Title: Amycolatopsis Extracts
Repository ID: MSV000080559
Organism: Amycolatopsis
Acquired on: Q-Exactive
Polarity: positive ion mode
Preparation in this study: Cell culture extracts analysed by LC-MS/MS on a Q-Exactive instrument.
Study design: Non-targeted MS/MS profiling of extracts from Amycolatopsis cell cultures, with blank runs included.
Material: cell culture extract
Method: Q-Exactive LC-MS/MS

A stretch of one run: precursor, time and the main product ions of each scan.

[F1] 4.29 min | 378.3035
Vs >50%:
252.1959
S 15-50%:
378.3024
M 4-15%:
137.1200, 136.1122, 132.0807

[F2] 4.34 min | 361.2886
Vs >50%:
361.2863, 194.1905
S 15-50%:
140.1436
M 4-15%:
333.2176, 232.2064, 230.1907, 220.1336, 218.1923, 217.1704, 196.2064

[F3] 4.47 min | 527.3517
Vs >50%:
342.2069
S 15-50%:
123.0805
M 4-15%:
527.3511, 298.2161, 286.1435, 284.1641, 242.1541, 136.1122

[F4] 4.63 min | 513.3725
Vs >50%:
328.2272, 294.2426
M 4-15%:
441.3115, 178.1592, 136.1122

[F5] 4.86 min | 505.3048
Vs >50%:
286.1801
S 15-50%:
505.3071
M 4-15%:
374.3426, 137.1201, 136.1122

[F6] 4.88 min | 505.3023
Vs >50%:
286.1801
S 15-50%:
505.3080
M 4-15%:
137.1201, 136.1122

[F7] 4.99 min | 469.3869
Vs >50%:
250.2531
S 15-50%:
284.2370
M 4-15%:
425.3532, 86.0966

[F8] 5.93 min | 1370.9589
Vs >50%:
663.4543, 495.2658
S 15-50%:
607.3912, 551.3278, 439.2038
M 4-15%:
708.5120, 383.1420

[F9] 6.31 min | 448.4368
Vs >50%:
149.0235, 85.1013
S 15-50%:
150.0268, 86.1046
M 4-15%:
376.3945, 168.0375, 167.0338, 89.0598, 83.0857

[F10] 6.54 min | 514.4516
Vs >50%:
320.2946
S 15-50%:
168.1380
M 4-15%:
469.4447, 206.1907, 100.0757

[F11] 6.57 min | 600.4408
Vs >50%:
267.0862, 207.0653
S 15-50%:
235.0604, 221.0804, 161.0601
M 4-15%:
299.1126, 239.0909, 193.0861, 189.0549, 179.0699, 167.0705, 163.0754, 85.1011

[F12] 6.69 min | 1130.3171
Vs >50%:
359.0285, 355.0704, 299.0612, 239.0950, 225.0434, 167.0553, 91.0574
S 15-50%:
429.0886, 357.0681, 356.0711, 301.0582, 300.0613, 285.0092, 221.0839
